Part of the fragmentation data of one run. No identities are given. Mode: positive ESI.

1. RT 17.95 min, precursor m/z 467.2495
[461.8616:100]|[337.1642:92]
[464.1677:72]|[461.2622:60]
[465.5148:53]|[462.2620:52]
[463.5200:52]|[463.1616:48]
[450.4052:47]|[444.7124:46]
[449.1719:45]|[339.1533:44]
[338.2108:43]|[433.8666:42]

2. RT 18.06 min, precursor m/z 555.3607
[511.2282:100]|[537.3011:81]
[542.1425:77]|[449.3027:67]
[515.7999:61]|[533.1195:61]
[425.2490:51]|[545.8286:44]
[405.1223:43]|[493.2235:41]
[553.6971:40]|[423.1171:38]
[491.1596:37]|[514.2838:37]

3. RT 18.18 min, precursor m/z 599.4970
[576.2969:100]|[577.3291:85]
[509.4900:71]|[578.4637:67]
[597.3199:65]|[451.1337:63]
[500.0557:59]|[552.5352:58]
[399.3391:57]|[580.8135:57]
[566.1155:56]|[545.5435:54]
[385.1613:54]|[515.1163:54]

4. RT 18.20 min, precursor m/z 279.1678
[171.0788:100]|[208.0590:94]
[264.0223:77]|[177.1064:36]
[121.1033:36]|[170.1220:29]
[233.9752:26]|[149.0376:24]
[157.0661:23]|[131.1332:22]
[209.0264:19]|[166.9488:15]
[133.0868:14]|[107.0828:13]

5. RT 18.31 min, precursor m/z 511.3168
[467.1934:100]|[302.1256:64]
[303.0641:45]|[483.7334:41]
[491.2958:37]|[498.9907:35]
[489.8009:32]|[468.0672:31]
[509.7541:29]|[423.1047:28]
[490.2715:27]|[327.1404:27]
[317.1474:27]|[469.9913:25]

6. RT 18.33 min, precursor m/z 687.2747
[643.3334:100]|[430.0332:93]
[430.9868:90]|[667.6270:60]
[599.2603:57]|[429.1264:43]
[685.2548:32]|[581.2145:32]
[625.3809:30]|[664.3305:30]
[678.1486:30]|[641.3370:28]
[538.2882:27]|[303.2501:26]

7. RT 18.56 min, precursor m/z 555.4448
[511.1637:100]|[362.8506:42]
[510.7485:39]|[533.0377:37]
[534.4568:36]|[536.3942:35]
[495.7935:35]|[537.9897:32]
[491.6849:30]|[533.9724:30]
[512.2255:29]|[490.8860:27]
[529.4843:27]|[222.1032:26]

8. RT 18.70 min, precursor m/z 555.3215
[511.2860:100]|[536.2950:42]
[361.8277:34]|[531.6741:29]
[532.8758:27]|[455.2412:26]
[493.1049:26]|[467.2438:23]
[537.2549:22]|[539.3038:21]
[494.3226:21]|[491.2348:20]
[423.1929:19]|[553.6362:19]

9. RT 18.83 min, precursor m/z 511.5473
[467.1200:100]|[464.8381:96]
[449.1538:95]|[452.0694:94]
[477.4879:89]|[475.6794:72]
[490.8682:72]|[491.7425:69]
[507.6820:66]|[494.0421:64]
[486.4322:60]|[506.0560:55]
[493.3048:55]|[493.5509:55]

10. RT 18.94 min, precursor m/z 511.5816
[467.2176:100]|[494.5371:63]
[492.7208:47]|[501.4489:45]
[490.6959:41]|[491.9339:40]
[449.2182:39]|[405.1575:38]
[361.1879:37]|[495.3853:34]
[503.9785:34]|[491.3471:34]
[495.1978:33]|[437.2453:33]

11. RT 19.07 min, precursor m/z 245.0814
[120.0561:100]|[217.0981:77]
[172.9650:26]|[186.0625:26]
[199.1076:22]|[200.1017:10]
[198.9041:9]|[159.0080:8]
[188.9235:7]|[181.1469:7]
[154.0829:6]|[187.1844:6]
[229.0463:5]|[225.1812:5]

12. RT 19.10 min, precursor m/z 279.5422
[234.0269:100]|[170.0391:84]
[264.0661:51]|[148.9265:46]
[169.0537:34]|[173.1055:29]
[159.0096:26]|[157.0891:24]
[171.0741:24]|[208.0881:24]
[121.0963:23]|[205.0621:17]
[167.0204:17]|[261.1158:16]

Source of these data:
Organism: Fungi
Mass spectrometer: amaZon X
Preparation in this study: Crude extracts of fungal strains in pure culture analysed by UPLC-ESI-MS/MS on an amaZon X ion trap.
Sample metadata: material: crude extract of pure fungal culture; method: UPLC-ESI-MS/MS, amaZon X; setting: root endosphere isolate
Data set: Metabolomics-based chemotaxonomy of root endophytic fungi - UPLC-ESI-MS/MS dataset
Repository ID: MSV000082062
